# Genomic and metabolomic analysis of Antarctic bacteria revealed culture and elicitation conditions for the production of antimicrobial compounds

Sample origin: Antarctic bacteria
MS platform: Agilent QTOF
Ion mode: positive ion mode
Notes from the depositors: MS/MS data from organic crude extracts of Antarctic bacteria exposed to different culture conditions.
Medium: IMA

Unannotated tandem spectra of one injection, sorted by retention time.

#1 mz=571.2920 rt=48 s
m/z | intensidade [%]
--- | ---
137.995 | 47
154.014 | 36
179.037 | 92
195.032 | 52
209.039 | 90
237.074 | 39
245.078 | 53
282.073 | 42
296.091 | 36
322.099 | 51
322.118 | 58
331.093 | 44
339.132 | 100
340.136 | 68
367.112 | 57
393.126 | 50
440.123 | 40
455.153 | 76

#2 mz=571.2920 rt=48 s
m/z | intensidade [%]
--- | ---
182.043 | 55
193.057 | 59
219.048 | 40
235.916 | 50
254.101 | 33
283.062 | 39
287.078 | 39
296.093 | 77
297.112 | 33
309.960 | 41
324.084 | 48
334.094 | 31
339.127 | 73
349.106 | 100
412.130 | 38
420.120 | 34
437.150 | 31
455.157 | 40

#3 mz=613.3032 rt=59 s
m/z | intensidade [%]
--- | ---
69.033 | 54
160.092 | 54
237.071 | 44
238.098 | 40
278.139 | 72
321.176 | 63
322.169 | 85
339.197 | 100
348.150 | 63
349.189 | 51
365.202 | 46
367.200 | 60
394.188 | 86
402.183 | 54
412.194 | 51
437.224 | 62
454.225 | 42
553.265 | 44

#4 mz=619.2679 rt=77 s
m/z | intensidade [%]
--- | ---
69.047 | 29
86.073 | 79
151.990 | 75
206.977 | 64
224.984 | 46
231.017 | 29
233.055 | 39
235.038 | 47
251.029 | 100
278.034 | 39
318.021 | 35
319.036 | 85
322.052 | 41
362.038 | 31
390.031 | 36
392.033 | 52
409.046 | 37
435.031 | 61

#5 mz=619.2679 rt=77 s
m/z | intensidade [%]
--- | ---
72.055 | 47
86.067 | 63
108.005 | 45
151.983 | 100
152.983 | 44
165.990 | 52
178.045 | 44
206.968 | 39
251.011 | 97
276.994 | 33
278.019 | 81
281.015 | 46
318.004 | 41
319.019 | 89
324.005 | 71
334.037 | 54
362.005 | 70
362.024 | 59

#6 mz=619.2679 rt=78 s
m/z | intensidade [%]
--- | ---
58.064 | 32
69.026 | 50
86.086 | 52
106.014 | 31
116.026 | 32
152.015 | 100
180.023 | 38
207.013 | 38
225.024 | 49
235.081 | 34
251.072 | 46
278.076 | 37
281.074 | 60
318.068 | 31
319.087 | 95
322.101 | 31
362.094 | 33
435.094 | 53

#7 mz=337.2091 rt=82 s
m/z | intensidade [%]
--- | ---
53.037 | 100
55.935 | 16
78.049 | 6
108.042 | 14
116.030 | 25
120.054 | 38
135.094 | 5
221.055 | 15
282.091 | 13

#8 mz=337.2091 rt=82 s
m/z | intensidade [%]
--- | ---
53.036 | 43
68.000 | 52
80.048 | 100
89.038 | 5
108.045 | 23
124.067 | 12
142.075 | 23
156.096 | 20
166.071 | 18
184.099 | 28
189.063 | 24
204.071 | 74
221.075 | 17
230.083 | 16
235.103 | 9

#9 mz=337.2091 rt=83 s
m/z | intensidade [%]
--- | ---
53.036 | 65
81.068 | 48
112.033 | 24
143.081 | 19
166.080 | 51
205.083 | 69
218.090 | 100

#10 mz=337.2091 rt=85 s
m/z | intensidade [%]
--- | ---
55.032 | 86
58.937 | 18
70.951 | 29
72.907 | 16
81.001 | 33
92.021 | 37
93.994 | 17
94.028 | 46
96.040 | 38
96.937 | 24
109.027 | 31
117.008 | 41
139.994 | 100
147.921 | 41
151.984 | 31
193.008 | 23
204.055 | 22
235.162 | 15

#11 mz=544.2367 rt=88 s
m/z | intensidade [%]
--- | ---
55.034 | 17
80.025 | 9
86.070 | 100
87.075 | 32
96.009 | 3
109.987 | 6
122.017 | 16
127.014 | 7
155.010 | 22
165.014 | 16
168.945 | 13
172.896 | 7
174.897 | 17
181.040 | 20
250.009 | 11
254.926 | 6
360.005 | 12
411.367 | 17

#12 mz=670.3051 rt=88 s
m/z | intensidade [%]
--- | ---
72.057 | 20
86.068 | 17
140.022 | 19
150.991 | 27
153.997 | 31
166.032 | 20
172.966 | 13
206.016 | 23
234.008 | 28
255.971 | 17
273.982 | 65
274.980 | 15
279.045 | 21
327.029 | 100
373.021 | 82
374.023 | 28
486.035 | 63
487.037 | 25

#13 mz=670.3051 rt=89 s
m/z | intensidade [%]
--- | ---
72.051 | 21
140.013 | 13
150.976 | 13
153.984 | 41
206.002 | 21
224.988 | 16
233.983 | 19
273.958 | 70
274.957 | 17
278.981 | 23
279.024 | 19
326.996 | 62
328.000 | 24
372.982 | 100
373.986 | 36
442.022 | 13
485.985 | 38
486.994 | 20

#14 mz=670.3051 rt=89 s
m/z | intensidade [%]
--- | ---
140.065 | 19
151.036 | 31
154.044 | 23
166.081 | 16
218.070 | 15
225.083 | 12
230.039 | 12
234.079 | 17
255.071 | 15
274.068 | 58
275.077 | 13
279.132 | 15
280.128 | 16
327.128 | 100
328.129 | 19
373.136 | 86
486.181 | 44
487.182 | 22

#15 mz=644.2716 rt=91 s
m/z | intensidade [%]
--- | ---
69.017 | 17
72.028 | 34
72.062 | 28
86.040 | 73
86.075 | 51
100.015 | 39
114.028 | 18
132.071 | 41
150.020 | 100
151.007 | 18
203.093 | 16
209.035 | 23
221.036 | 16
233.034 | 16
276.102 | 18
320.039 | 37
364.058 | 44
435.079 | 15

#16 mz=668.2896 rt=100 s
m/z | intensidade [%]
--- | ---
72.083 | 33
86.094 | 29
132.099 | 32
150.052 | 29
151.036 | 90
234.077 | 51
255.066 | 35
256.059 | 25
273.087 | 31
274.064 | 83
327.131 | 100
328.130 | 78
355.130 | 25
361.186 | 29
373.140 | 51
373.163 | 44
484.164 | 50
485.175 | 35

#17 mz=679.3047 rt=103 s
m/z | intensidade [%]
--- | ---
153.985 | 21
159.972 | 21
166.020 | 13
221.984 | 16
238.978 | 23
242.976 | 15
253.015 | 27
263.966 | 19
264.952 | 40
279.017 | 22
282.955 | 85
283.956 | 36
335.996 | 100
336.995 | 21
381.984 | 81
382.981 | 33
494.980 | 41
495.985 | 16

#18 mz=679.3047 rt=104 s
m/z | intensidade [%]
--- | ---
72.051 | 10
153.984 | 12
159.974 | 17
166.012 | 8
238.974 | 8
253.005 | 10
263.963 | 9
264.945 | 21
278.976 | 9
282.952 | 36
283.962 | 10
335.991 | 100
336.990 | 26
381.975 | 52
382.979 | 13
422.997 | 7
494.981 | 28
495.975 | 14

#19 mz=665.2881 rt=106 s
m/z | intensidade [%]
--- | ---
70.063 | 8
86.094 | 8
160.042 | 14
197.105 | 7
211.042 | 8
216.090 | 10
237.061 | 18
243.071 | 8
265.059 | 35
266.148 | 6
279.088 | 16
279.127 | 9
283.067 | 26
336.129 | 100
337.125 | 24
382.130 | 18
495.180 | 12
552.196 | 11

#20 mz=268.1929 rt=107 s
m/z | intensidade [%]
--- | ---
65.014 | 11
66.021 | 22
77.007 | 46
80.017 | 36
90.011 | 11
91.018 | 36
93.021 | 25
106.023 | 14
107.017 | 26
115.009 | 14
118.018 | 100
127.002 | 11
140.003 | 11
165.999 | 27
167.008 | 64
168.012 | 30
182.017 | 25
183.024 | 13

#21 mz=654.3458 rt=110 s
m/z | intensidade [%]
--- | ---
70.064 | 69
86.097 | 54
100.041 | 67
114.091 | 65
132.099 | 85
138.051 | 66
160.040 | 62
174.060 | 54
209.089 | 97
237.128 | 88
253.155 | 56
301.109 | 100
307.156 | 60
308.157 | 88
350.199 | 79
398.161 | 99
418.221 | 59
449.270 | 69

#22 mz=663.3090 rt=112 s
m/z | intensidade [%]
--- | ---
94.055 | 11
138.039 | 9
160.020 | 12
166.062 | 18
209.086 | 11
237.043 | 15
239.055 | 16
243.045 | 14
263.108 | 10
265.029 | 38
283.038 | 69
284.044 | 16
336.096 | 100
337.097 | 35
382.097 | 61
383.089 | 11
383.107 | 11
479.137 | 28

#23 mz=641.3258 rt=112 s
m/z | intensidade [%]
--- | ---
70.057 | 30
71.059 | 4
72.037 | 9
86.086 | 17
100.029 | 7
114.079 | 8
124.096 | 7
132.087 | 28
133.089 | 4
159.035 | 3
160.023 | 100
161.025 | 10
187.064 | 3
197.093 | 3
203.116 | 3
215.056 | 7
243.048 | 10
244.054 | 3

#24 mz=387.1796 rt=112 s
m/z | intensidade [%]
--- | ---
51.016 | 3
53.033 | 3
55.010 | 3
65.029 | 4
69.030 | 2
70.028 | 1
77.031 | 57
78.034 | 3
79.046 | 51
80.052 | 6
91.044 | 6
103.043 | 16
104.048 | 2
105.059 | 100
106.061 | 7
115.039 | 2
157.071 | 2
317.180 | 2

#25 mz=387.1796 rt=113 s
m/z | intensidade [%]
--- | ---
51.015 | 2
53.030 | 4
65.030 | 6
70.021 | 2
70.057 | 3
77.030 | 44
78.033 | 3
79.045 | 51
80.047 | 3
91.044 | 11
93.057 | 4
94.049 | 3
96.033 | 3
103.042 | 19
104.043 | 2
105.058 | 100
106.060 | 14
346.278 | 1

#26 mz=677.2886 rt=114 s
m/z | intensidade [%]
--- | ---
86.096 | 10
108.079 | 7
160.038 | 26
237.062 | 8
239.040 | 13
243.076 | 34
264.074 | 9
265.055 | 29
277.075 | 11
283.065 | 37
336.127 | 100
337.132 | 25
382.131 | 37
383.134 | 12
449.168 | 7
465.166 | 11
493.163 | 29
494.167 | 11

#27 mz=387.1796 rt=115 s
m/z | intensidade [%]
--- | ---
51.017 | 9
52.020 | 3
53.031 | 2
61.019 | 2
65.031 | 2
69.025 | 4
77.030 | 62
78.034 | 4
79.045 | 39
80.047 | 5
91.043 | 9
92.047 | 2
93.057 | 5
103.043 | 23
104.044 | 4
105.058 | 100
106.063 | 7
198.109 | 2

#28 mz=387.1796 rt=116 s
m/z | intensidade [%]
--- | ---
51.017 | 4
53.032 | 2
65.031 | 2
69.025 | 3
77.029 | 49
78.032 | 5
79.045 | 38
80.048 | 5
81.026 | 2
91.043 | 13
92.047 | 2
93.060 | 2
103.042 | 22
104.048 | 5
105.058 | 100
106.061 | 9
119.036 | 2
256.234 | 1

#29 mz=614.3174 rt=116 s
m/z | intensidade [%]
--- | ---
55.047 | 13
56.043 | 12
72.036 | 49
72.073 | 97
84.035 | 16
86.086 | 40
91.043 | 4
100.027 | 37
101.029 | 6
112.026 | 6
118.051 | 9
119.035 | 100
120.040 | 10
132.086 | 36
133.089 | 5
158.077 | 8
174.072 | 10
202.062 | 7

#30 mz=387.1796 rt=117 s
m/z | intensidade [%]
--- | ---
51.016 | 2
55.011 | 2
55.049 | 3
65.032 | 2
77.030 | 61
78.031 | 6
79.014 | 3
79.045 | 55
80.050 | 4
82.088 | 2
91.043 | 6
92.043 | 2
93.059 | 2
99.035 | 3
103.043 | 24
104.047 | 2
105.058 | 100
106.064 | 4

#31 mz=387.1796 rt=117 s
m/z | intensidade [%]
--- | ---
51.016 | 6
57.028 | 2
65.031 | 3
77.029 | 50
78.036 | 3
79.045 | 41
80.050 | 2
81.022 | 1
83.035 | 2
85.017 | 4
91.044 | 10
93.058 | 2
103.043 | 24
104.046 | 3
105.058 | 100
106.060 | 13
119.034 | 1
351.761 | 1

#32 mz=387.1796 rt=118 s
m/z | intensidade [%]
--- | ---
51.019 | 5
65.033 | 3
69.045 | 1
77.030 | 73
78.036 | 4
79.045 | 46
80.048 | 3
90.007 | 2
91.045 | 3
93.060 | 1
102.032 | 2
103.042 | 24
104.047 | 3
105.058 | 100
106.061 | 10
120.044 | 1
147.073 | 1
185.097 | 1

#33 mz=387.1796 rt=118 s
m/z | intensidade [%]
--- | ---
51.016 | 6
53.032 | 2
56.050 | 1
65.032 | 5
66.040 | 2
69.023 | 1
70.031 | 1
77.030 | 42
78.035 | 3
79.045 | 46
80.048 | 1
91.043 | 5
94.060 | 1
103.041 | 21
104.044 | 4
105.058 | 100
106.061 | 8
119.032 | 2

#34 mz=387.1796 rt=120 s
m/z | intensidade [%]
--- | ---
51.032 | 2
62.023 | 1
65.049 | 3
77.051 | 47
78.055 | 3
79.068 | 48
80.071 | 2
91.071 | 6
102.066 | 1
103.072 | 21
104.074 | 5
105.088 | 100
106.092 | 5
107.095 | 1
142.098 | 1
181.104 | 1
182.131 | 1
195.898 | 1

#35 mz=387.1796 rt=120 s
m/z | intensidade [%]
--- | ---
51.017 | 8
53.033 | 1
55.011 | 2
65.029 | 1
77.030 | 48
78.033 | 1
79.045 | 48
80.048 | 3
88.069 | 1
90.922 | 1
91.044 | 6
103.043 | 22
104.048 | 2
105.059 | 100
106.061 | 6
111.043 | 1

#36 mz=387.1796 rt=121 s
m/z | intensidade [%]
--- | ---
51.019 | 1
53.031 | 4
66.037 | 1
77.030 | 42
78.031 | 3
79.045 | 43
80.045 | 3
91.044 | 4
92.046 | 1
103.042 | 20
105.059 | 100
106.064 | 6

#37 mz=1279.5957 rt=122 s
m/z | intensidade [%]
--- | ---
506.194 | 11
657.184 | 6
683.146 | 8
740.211 | 9
752.255 | 6
766.192 | 5
796.231 | 20
797.231 | 14
879.247 | 4
982.284 | 7
1053.305 | 62
1054.302 | 40
1055.311 | 10
1166.377 | 100
1167.380 | 93
1168.373 | 32
1169.370 | 9
1169.410 | 6

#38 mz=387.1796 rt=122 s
m/z | intensidade [%]
--- | ---
51.019 | 2
55.048 | 1
65.032 | 2
66.040 | 1
73.020 | 2
77.030 | 43
78.033 | 5
79.045 | 48
80.046 | 5
91.043 | 9
92.050 | 2
99.033 | 2
103.041 | 16
104.046 | 4
105.058 | 100
106.062 | 11
183.026 | 2

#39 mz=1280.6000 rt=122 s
m/z | intensidade [%]
--- | ---
506.201 | 8
587.166 | 9
670.172 | 8
752.250 | 7
796.234 | 9
797.239 | 18
953.291 | 7
953.328 | 8
1053.307 | 14
1054.322 | 55
1055.305 | 18
1055.330 | 14
1068.306 | 7
1139.381 | 7
1166.382 | 10
1167.390 | 100
1168.391 | 43
1169.404 | 15

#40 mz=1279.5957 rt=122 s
m/z | intensidade [%]
--- | ---
506.247 | 9
639.241 | 7
657.250 | 5
683.235 | 5
752.322 | 7
796.323 | 12
797.326 | 10
839.330 | 5
982.376 | 6
1053.423 | 42
1054.429 | 28
1055.421 | 5
1095.460 | 5
1166.509 | 100
1167.507 | 86
1168.506 | 27
1169.511 | 10
1279.585 | 46

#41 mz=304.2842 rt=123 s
m/z | intensidade [%]
--- | ---
55.048 | 8
56.043 | 100
57.047 | 8
57.063 | 32
58.056 | 19
58.066 | 18
70.950 | 5
74.056 | 2
77.032 | 4
88.064 | 27
118.050 | 5
118.075 | 7
119.020 | 5
125.027 | 8
192.052 | 3

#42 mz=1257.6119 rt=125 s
m/z | intensidade [%]
--- | ---
70.057 | 17
72.073 | 9
86.086 | 12
100.028 | 31
124.097 | 13
169.078 | 11
203.116 | 26
282.147 | 14
284.123 | 9
300.158 | 56
302.139 | 18
376.044 | 10
431.088 | 13
459.080 | 100
460.082 | 38
530.146 | 14
558.133 | 18
559.132 | 10

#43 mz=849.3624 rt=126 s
m/z | intensidade [%]
--- | ---
59.047 | 30
138.050 | 42
209.089 | 36
277.111 | 54
305.141 | 42
308.151 | 33
320.154 | 100
337.125 | 28
340.069 | 29
349.077 | 42
391.192 | 73
469.120 | 28
568.192 | 30
590.196 | 47
605.216 | 29
633.212 | 47
665.233 | 91
666.242 | 37

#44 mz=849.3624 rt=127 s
m/z | intensidade [%]
--- | ---
112.036 | 40
237.122 | 39
277.111 | 50
308.160 | 38
320.154 | 100
391.196 | 88
419.083 | 34
469.124 | 36
476.134 | 37
490.151 | 68
517.200 | 40
522.177 | 67
537.158 | 39
590.196 | 78
605.212 | 37
633.211 | 72
665.245 | 59
666.241 | 38

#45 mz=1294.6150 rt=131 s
m/z | intensidade [%]
--- | ---
407.187 | 7
520.264 | 6
521.268 | 5
657.254 | 6
796.320 | 9
797.316 | 13
854.338 | 8
854.380 | 6
968.403 | 6
997.399 | 9
1067.435 | 9
1068.442 | 52
1069.434 | 18
1180.519 | 6
1181.520 | 100
1182.528 | 31
1183.523 | 14
1294.611 | 50

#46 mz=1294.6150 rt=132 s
m/z | intensidade [%]
--- | ---
407.183 | 6
444.163 | 6
520.259 | 5
521.267 | 5
657.250 | 4
796.326 | 9
797.328 | 5
997.398 | 7
1067.454 | 6
1068.440 | 31
1069.449 | 13
1070.459 | 5
1110.498 | 6
1180.523 | 8
1181.531 | 100
1182.533 | 30
1183.539 | 8
1294.611 | 54

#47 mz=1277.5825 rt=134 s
m/z | intensidade [%]
--- | ---
443.163 | 5
504.238 | 9
657.260 | 6
683.235 | 10
740.293 | 5
796.328 | 23
797.330 | 9
981.355 | 6
1051.411 | 28
1052.421 | 15
1053.395 | 7
1094.427 | 8
1094.475 | 6
1164.497 | 100
1165.502 | 82
1166.505 | 33
1167.485 | 6
1277.573 | 39

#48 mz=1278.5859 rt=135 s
m/z | intensidade [%]
--- | ---
488.148 | 6
669.263 | 7
741.290 | 5
767.261 | 6
796.315 | 13
797.320 | 19
951.399 | 6
1052.407 | 15
1053.387 | 6
1054.414 | 6
1066.445 | 5
1094.447 | 10
1164.492 | 6
1165.495 | 100
1166.495 | 49
1167.494 | 15
1168.486 | 6
1278.572 | 51

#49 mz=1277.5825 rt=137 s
m/z | intensidade [%]
--- | ---
504.266 | 6
657.254 | 6
796.315 | 17
797.317 | 11
839.345 | 6
879.326 | 8
980.365 | 8
1051.411 | 24
1051.479 | 6
1052.405 | 23
1093.455 | 12
1094.447 | 8
1164.494 | 90
1165.494 | 100
1166.501 | 24
1167.475 | 10
1167.499 | 7
1277.578 | 43

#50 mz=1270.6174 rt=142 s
m/z | intensidade [%]
--- | ---
70.065 | 9
100.039 | 12
132.099 | 5
169.097 | 6
203.139 | 19
282.180 | 11
300.191 | 26
301.192 | 7
376.091 | 6
431.132 | 6
432.135 | 5
449.145 | 5
459.129 | 100
460.133 | 64
461.135 | 13
530.197 | 6
558.196 | 12
559.197 | 14

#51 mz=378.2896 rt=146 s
m/z | intensidade [%]
--- | ---
55.054 | 67
65.038 | 9
92.049 | 12
93.057 | 22
106.053 | 6
107.060 | 37
108.067 | 8
116.053 | 9
117.042 | 7
119.060 | 9
167.072 | 100
168.078 | 46
169.081 | 16
183.089 | 26
184.096 | 97
185.101 | 15
195.090 | 21
196.093 | 6

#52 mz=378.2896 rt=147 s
m/z | intensidade [%]
--- | ---
55.053 | 41
65.038 | 15
81.056 | 19
92.046 | 7
93.057 | 40
94.060 | 6
106.050 | 7
107.058 | 25
110.093 | 7
117.048 | 5
119.058 | 17
167.071 | 100
168.078 | 50
169.082 | 14
183.091 | 14
184.098 | 67
185.102 | 14
210.096 | 6

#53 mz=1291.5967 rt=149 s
m/z | intensidade [%]
--- | ---
405.242 | 7
683.349 | 10
752.470 | 6
780.407 | 7
796.456 | 21
797.457 | 18
851.467 | 6
994.557 | 8
995.564 | 9
1065.617 | 44
1066.622 | 31
1067.599 | 21
1067.635 | 15
1107.664 | 7
1108.656 | 7
1178.719 | 100
1179.726 | 77
1180.710 | 31

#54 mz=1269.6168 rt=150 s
m/z | intensidade [%]
--- | ---
70.077 | 7
84.098 | 5
86.109 | 6
100.056 | 9
169.122 | 7
197.162 | 5
203.175 | 16
268.211 | 7
282.226 | 10
300.243 | 31
376.155 | 9
449.217 | 6
459.208 | 100
460.213 | 21
461.213 | 6
530.290 | 8
558.290 | 18
559.293 | 7

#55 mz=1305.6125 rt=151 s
m/z | intensidade [%]
--- | ---
767.411 | 12
796.466 | 28
797.466 | 18
810.493 | 18
853.504 | 12
1065.619 | 32
1066.612 | 25
1079.630 | 22
1080.615 | 16
1081.654 | 19
1178.710 | 19
1179.713 | 17
1179.759 | 13
1180.734 | 13
1192.738 | 100
1193.738 | 95
1194.751 | 75
1195.737 | 28

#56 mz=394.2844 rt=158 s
m/z | intensidade [%]
--- | ---
55.048 | 60
65.030 | 16
81.048 | 20
83.076 | 22
92.039 | 28
93.047 | 86
106.041 | 23
107.049 | 45
120.067 | 35
129.052 | 19
134.032 | 31
166.048 | 16
167.053 | 25
168.061 | 26
181.054 | 17
183.071 | 100
184.078 | 89
185.081 | 19

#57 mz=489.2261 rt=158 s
m/z | intensidade [%]
--- | ---
53.033 | 3
55.049 | 1
69.025 | 1
77.031 | 8
78.033 | 1
79.046 | 11
80.049 | 1
91.045 | 10
103.044 | 5
105.059 | 100
106.063 | 4
119.039 | 5

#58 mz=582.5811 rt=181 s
m/z | intensidade [%]
--- | ---
55.064 | 5
57.078 | 100
58.080 | 3
69.080 | 8
70.074 | 51
71.096 | 22
81.081 | 10
83.100 | 10
85.113 | 16
88.088 | 50
95.099 | 7
96.104 | 7
102.105 | 12
106.103 | 8
109.117 | 6
153.110 | 4
311.342 | 6
312.334 | 4

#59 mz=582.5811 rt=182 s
m/z | intensidade [%]
--- | ---
55.063 | 19
57.079 | 100
67.067 | 6
69.082 | 7
70.076 | 36
71.097 | 55
73.041 | 5
81.083 | 11
83.100 | 5
85.116 | 7
88.090 | 69
95.099 | 8
102.108 | 7
107.103 | 7
109.121 | 5
298.354 | 5
311.350 | 10
312.345 | 5

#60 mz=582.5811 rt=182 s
m/z | intensidade [%]
--- | ---
55.062 | 11
57.042 | 3
57.079 | 100
58.074 | 5
58.083 | 12
67.063 | 3
69.081 | 13
70.076 | 44
71.080 | 4
71.097 | 27
73.041 | 4
85.115 | 8
88.090 | 50
89.096 | 2
98.112 | 3
102.108 | 8
184.140 | 3
313.351 | 2

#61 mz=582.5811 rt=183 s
m/z | intensidade [%]
--- | ---
55.064 | 5
57.080 | 100
58.074 | 8
58.085 | 11
67.065 | 7
68.062 | 6
69.083 | 8
70.077 | 55
71.098 | 39
72.101 | 6
85.117 | 10
88.092 | 42
95.101 | 13
97.120 | 5
102.109 | 5
106.104 | 20
311.350 | 7
549.889 | 7

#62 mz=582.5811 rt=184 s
m/z | intensidade [%]
--- | ---
55.063 | 7
57.080 | 100
58.083 | 7
69.082 | 7
70.077 | 35
71.098 | 22
73.044 | 3
81.082 | 6
83.097 | 3
85.118 | 7
88.093 | 34
95.102 | 4
101.079 | 3
102.110 | 7
106.107 | 6
119.108 | 4
123.139 | 3
311.355 | 3
